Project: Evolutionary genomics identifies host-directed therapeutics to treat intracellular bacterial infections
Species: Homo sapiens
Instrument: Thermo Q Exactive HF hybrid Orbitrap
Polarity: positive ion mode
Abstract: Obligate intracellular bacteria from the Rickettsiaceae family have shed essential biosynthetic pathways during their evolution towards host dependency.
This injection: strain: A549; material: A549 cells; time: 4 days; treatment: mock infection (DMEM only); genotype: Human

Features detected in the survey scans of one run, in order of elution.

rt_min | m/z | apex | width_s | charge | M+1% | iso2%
9.52 | 292.6973 | 3.8e5 | 3 | - | - | -
9.53 | 677.8877 | 5.5e5 | 3 | 2 | 69 | -
9.53 | 453.7486 | 3.1e5 | 2 | 2 | 71 | -
9.54 | 243.0263 | 2.7e6 | 6 | 1 | 9 | -
9.54 | 302.8348 | 1.5e6 | 3 | 3 | 37 | -
9.54 | 260.0528 | 8.4e5 | 3 | - | - | -
9.54 | 109.0284 | 7.5e5 | 4 | - | - | -
9.54 | 293.0977 | 4.7e5 | 11 | - | - | -
9.54 | 488.2827 | 2.9e5 | 2 | - | - | -
9.54 | 84.0806 | 1.1e6 | 3 | - | - | -
9.54 | 355.9047 | 4.5e5 | 3 | 3 | 35 | -
9.54 | 285.1975 | 3.6e5 | 3 | - | - | -
9.54 | 247.1037 | 3.0e5 | 2 | - | - | -
9.54 | 390.1929 | 2.7e5 | 2 | - | - | -
9.54 | 332.1927 | 2.4e5 | 3 | - | - | -
9.55 | 184.0569 | 3.3e5 | 17 | - | - | -
9.55 | 236.1497 | 3.2e5 | 3 | - | - | -
9.55 | 535.0825 | 2.5e5 | 3 | - | - | -
9.56 | 100.0757 | 1.8e6 | 6 | - | - | -
9.56 | 246.1810 | 1.6e6 | 2 | 1 | 11 | -
9.56 | 274.0684 | 1.2e6 | 3 | 1 | 22 | -
9.56 | 458.1185 | 1.1e6 | 3 | 1 | 14 | -
9.56 | 297.0345 | 7.0e5 | 4 | - | - | -
9.56 | 549.0975 | 7.0e5 | 2 | - | - | -
9.56 | 184.0591 | 6.2e5 | 15 | - | - | -
9.56 | 407.1423 | 4.8e5 | 4 | - | - | -
9.56 | 541.2979 | 3.8e5 | 2 | - | - | -
9.56 | 332.6976 | 3.7e5 | 2 | 2 | 34 | -
9.56 | 68.7619 | 3.1e5 | 3 | - | - | -
9.56 | 808.7987 | 2.7e5 | 3 | - | - | -
9.56 | 345.2129 | 2.7e5 | 5 | - | - | -
9.56 | 276.1188 | 2.8e6 | 3 | 1 | 10 | -
9.56 | 367.1391 | 2.1e6 | 6 | 1 | 13 | -
9.56 | 184.0635 | 2.1e6 | 14 | - | - | -
9.56 | 138.1364 | 1.8e6 | 3 | - | - | -
9.56 | 421.1578 | 1.6e6 | 3 | 1 | 20 | -
9.56 | 112.9998 | 1.2e6 | 3 | - | - | -
9.56 | 129.1022 | 1.1e6 | 3 | - | - | -
9.56 | 330.1789 | 1.0e6 | 3 | - | - | -
9.56 | 124.9998 | 9.7e5 | 21 | - | - | -
9.56 | 201.1108 | 7.9e5 | 3 | - | - | -
9.56 | 92.1310 | 7.0e5 | 3 | - | - | -
9.56 | 184.1202 | 7.0e5 | 6 | - | - | -
9.56 | 250.0933 | 5.8e5 | 2 | - | - | -
9.56 | 281.1501 | 5.7e5 | 3 | - | - | -
9.56 | 286.1814 | 5.4e5 | 2 | - | - | -
9.56 | 375.2236 | 4.4e5 | 3 | - | - | -
9.56 | 169.0947 | 4.1e5 | 3 | - | - | -
9.56 | 298.0966 | 3.7e5 | 3 | - | - | -
9.56 | 213.6265 | 3.2e5 | 3 | - | - | -
9.56 | 154.1566 | 2.7e5 | 3 | - | - | -
9.57 | 148.1098 | 5.8e5 | 3 | - | - | -
9.57 | 428.1758 | 4.3e5 | 3 | - | - | -
9.57 | 462.2874 | 2.7e5 | 3 | - | - | -
9.58 | 216.0957 | 4.5e5 | 2 | - | - | -
9.58 | 491.3012 | 4.0e5 | 3 | 2 | 34 | -
9.59 | 184.0656 | 1.6e6 | 7 | - | - | -
9.59 | 61.0398 | 8.8e5 | 13 | - | - | -
9.59 | 336.1398 | 5.5e5 | 3 | - | - | -
9.59 | 301.1868 | 5.0e5 | 4 | - | - | -
9.59 | 216.6319 | 4.8e5 | 2 | - | - | -
9.59 | 317.1931 | 4.5e5 | 3 | - | - | -
9.59 | 756.0912 | 3.6e5 | 2 | - | - | -
9.59 | 152.0567 | 3.2e5 | 3 | - | - | -
9.59 | 324.0589 | 2.5e6 | 5 | 1 | 12 | -
9.59 | 534.3195 | 1.6e6 | 3 | 2 | 51 | -
9.59 | 516.4545 | 8.0e5 | 3 | - | - | -
9.59 | 184.0273 | 6.8e5 | 16 | - | - | -
9.59 | 517.0557 | 4.8e5 | 3 | - | - | -
9.59 | 645.3163 | 4.0e5 | 3 | 2 | 110 | -
9.59 | 112.0505 | 3.8e5 | 5 | - | - | -
9.59 | 235.0923 | 3.6e5 | 3 | - | - | -
9.59 | 184.0911 | 3.2e5 | 4 | - | - | -
9.59 | 318.1771 | 2.7e5 | 3 | - | - | -
9.60 | 249.0716 | 2.6e6 | 3 | 1 | 9 | -
9.60 | 366.0963 | 1.0e6 | 3 | - | - | -
9.60 | 603.3488 | 9.6e5 | 3 | 3 | 95 | -
9.60 | 318.2023 | 8.4e5 | 3 | - | - | -
9.60 | 285.6895 | 7.9e5 | 3 | 2 | 27 | -
9.60 | 516.6552 | 7.1e5 | 4 | - | - | -
9.60 | 286.1577 | 5.8e5 | 3 | 2 | 31 | -
9.60 | 645.5671 | 5.8e5 | 3 | 2 | 56 | -
9.60 | 262.1033 | 5.8e5 | 2 | - | - | -
9.60 | 385.7169 | 5.4e5 | 3 | 2 | 48 | -
9.60 | 552.3379 | 5.2e5 | 5 | 2 | 55 | -
9.60 | 504.2941 | 5.1e5 | 3 | 3 | 102 | -
9.60 | 356.5486 | 4.2e5 | 2 | - | - | -
9.60 | 696.4193 | 3.6e5 | 3 | 3 | 112 | -
9.60 | 251.6343 | 3.5e5 | 3 | - | - | -
9.60 | 741.7168 | 3.4e5 | 2 | 3 | 115 | -
9.60 | 401.2141 | 2.5e5 | 6 | - | - | -
9.60 | 804.1262 | 2.4e5 | 2 | - | - | -
9.61 | 292.1136 | 7.1e5 | 3 | - | - | -
9.61 | 317.2181 | 6.4e5 | 3 | - | - | -
9.61 | 516.8555 | 5.7e5 | 5 | - | - | -
9.61 | 443.2287 | 5.3e5 | 3 | 3 | 68 | -
9.61 | 664.3394 | 1.2e6 | 3 | 2 | 71 | -
9.61 | 467.2543 | 8.5e5 | 3 | 2 | 42 | -
9.61 | 214.1013 | 6.8e5 | 5 | - | - | -
9.61 | 715.7918 | 2.6e5 | 3 | - | - | -
9.61 | 373.2078 | 2.5e5 | 6 | - | - | -
9.62 | 666.1318 | 2.1e6 | 3 | 1 | 20 | -
9.62 | 285.1191 | 1.2e6 | 3 | - | - | -
9.62 | 133.0971 | 5.6e5 | 3 | - | - | -
9.62 | 140.1410 | 5.2e5 | 3 | - | - | -
9.62 | 638.1476 | 3.5e5 | 3 | - | - | -
9.62 | 715.6493 | 3.1e5 | 2 | - | - | -
9.62 | 715.9352 | 2.9e5 | 3 | - | - | -
9.62 | 123.1145 | 2.6e5 | 3 | - | - | -
9.62 | 397.2612 | 2.5e5 | 5 | - | - | -
9.63 | 437.1334 | 2.3e6 | 3 | 1 | 24 | -
9.63 | 756.3737 | 2.1e6 | 3 | 2 | 79 | -
9.63 | 504.2669 | 1.1e6 | 3 | 2 | 54 | -
9.63 | 208.6162 | 6.2e5 | 3 | - | - | -
9.63 | 132.1019 | 5.6e5 | 82 | - | - | -
9.63 | 268.1025 | 5.2e5 | 3 | - | - | -
9.63 | 200.6187 | 4.2e5 | 3 | - | - | -
9.63 | 547.2852 | 4.1e5 | 2 | 2 | 36 | -
9.63 | 805.3612 | 2.6e5 | 3 | - | - | -
9.63 | 834.7550 | 2.5e5 | 4 | - | - | -
9.63 | 184.0887 | 5.7e5 | 3 | 1 | 21 | -
9.63 | 221.0767 | 4.5e5 | 3 | - | - | -
9.63 | 502.9548 | 3.3e5 | 2 | 3 | 48 | -
9.63 | 520.0823 | 2.8e5 | 2 | - | - | -
9.63 | 271.1820 | 2.4e5 | 3 | - | - | -
9.64 | 428.5727 | 1.3e6 | 3 | 3 | 67 | -
9.64 | 414.5390 | 5.8e5 | 4 | 3 | 62 | -
9.64 | 766.1750 | 3.2e5 | 3 | - | - | -
9.64 | 480.6158 | 2.4e5 | 2 | - | - | -
9.64 | 834.9209 | 2.4e5 | 4 | - | - | -
9.65 | 97.0284 | 1.0e6 | 3 | - | - | -
9.65 | 140.0107 | 7.9e5 | 3 | - | - | -
9.65 | 257.1241 | 6.9e5 | 3 | - | - | -
9.65 | 642.3553 | 5.8e5 | 4 | 2 | 58 | -
9.65 | 85.0284 | 5.6e5 | 4 | - | - | -
9.65 | 145.0494 | 5.5e5 | 9 | - | - | -
9.65 | 387.1985 | 4.5e5 | 3 | - | - | -
9.65 | 423.0898 | 4.3e5 | 3 | - | - | -
9.65 | 715.8439 | 4.1e5 | 3 | - | - | -
9.65 | 196.9611 | 3.8e5 | 3 | - | - | -
9.65 | 574.1629 | 3.1e5 | 3 | - | - | -
9.65 | 184.0515 | 2.5e5 | 3 | - | - | -
9.65 | 69.5146 | 2.4e5 | 3 | - | - | -
9.66 | 538.5879 | 2.5e6 | 3 | 3 | 96 | -
9.66 | 283.0188 | 1.8e6 | 5 | - | - | -
9.66 | 225.0157 | 1.7e6 | 3 | - | - | -
9.66 | 184.0857 | 8.1e5 | 24 | - | - | -
9.66 | 359.0139 | 6.9e5 | 3 | - | - | -
9.66 | 781.0956 | 6.6e5 | 3 | - | - | -
9.66 | 543.0483 | 5.8e5 | 5 | - | - | -
9.66 | 184.1169 | 4.8e5 | 2 | - | - | -
9.66 | 779.8996 | 4.7e5 | 2 | 2 | 54 | -
9.66 | 666.5158 | 3.9e5 | 5 | - | - | -
9.66 | 127.0389 | 3.8e5 | 4 | - | - | -
9.66 | 734.6106 | 3.3e5 | 4 | - | - | -
9.66 | 429.5751 | 2.4e5 | 3 | - | - | -
9.66 | 204.1343 | 4.5e5 | 3 | - | - | -
9.66 | 666.8020 | 3.3e5 | 2 | - | - | -
9.66 | 232.5996 | 3.3e5 | 3 | - | - | -
9.66 | 414.1604 | 2.8e5 | 3 | - | - | -
9.66 | 635.7335 | 2.7e5 | 2 | - | - | -
9.66 | 839.5559 | 2.4e5 | 5 | - | - | -
9.67 | 100.0757 | 2.0e6 | 12 | - | - | -
9.67 | 216.1235 | 6.6e5 | 4 | - | - | -
9.67 | 464.1921 | 6.2e5 | 3 | - | - | -
9.67 | 279.7021 | 5.8e5 | 3 | 2 | 33 | -
9.67 | 768.1219 | 5.6e5 | 5 | - | - | -
9.67 | 472.0728 | 5.4e5 | 5 | - | - | -
9.67 | 77.0390 | 4.9e5 | 6 | - | - | -
9.67 | 777.6006 | 4.3e5 | 3 | - | - | -
9.67 | 715.5935 | 4.2e5 | 4 | - | - | -
9.67 | 453.7488 | 3.9e5 | 2 | 2 | 35 | -
9.67 | 404.4435 | 3.3e5 | 3 | - | - | -
9.67 | 777.4342 | 3.0e5 | 3 | 3 | 70 | -
9.67 | 749.2812 | 2.3e5 | 4 | - | - | -
9.68 | 320.1086 | 6.4e5 | 3 | - | - | -
9.68 | 431.2398 | 4.3e5 | 5 | - | - | -
9.68 | 666.6592 | 4.2e5 | 3 | - | - | -
9.68 | 214.1085 | 2.5e5 | 6 | - | - | -
9.68 | 484.7544 | 1.3e6 | 3 | 2 | 56 | -
9.68 | 219.1338 | 5.0e5 | 3 | - | - | -
9.68 | 222.6556 | 4.9e5 | 3 | - | - | -
9.68 | 846.0989 | 4.0e5 | 2 | - | - | -
9.68 | 277.1525 | 3.5e5 | 3 | - | - | -
9.68 | 787.6574 | 3.3e5 | 5 | - | - | -
9.68 | 260.1680 | 3.1e5 | 3 | - | - | -
9.68 | 478.1795 | 2.9e5 | 2 | - | - | -
9.69 | 243.1086 | 1.0e6 | 3 | - | - | -
9.69 | 630.3279 | 6.6e5 | 4 | - | - | -
9.69 | 525.1072 | 5.1e5 | 3 | 3 | 95 | -
9.69 | 787.4077 | 4.6e5 | 3 | - | - | -
9.69 | 846.2657 | 3.3e5 | 4 | - | - | -
9.69 | 786.9055 | 2.4e5 | 3 | - | - | -
9.70 | 345.1055 | 1.9e6 | 3 | 1 | 14 | -
9.70 | 321.2207 | 1.3e6 | 3 | 2 | 37 | -
9.70 | 630.5278 | 5.8e5 | 3 | - | - | -
9.70 | 359.1922 | 4.0e5 | 4 | 1 | 28 | -
9.71 | 630.1271 | 1.1e6 | 3 | - | - | -
9.71 | 629.9272 | 1.1e6 | 3 | - | - | -
9.71 | 206.0551 | 9.7e5 | 5 | - | - | -
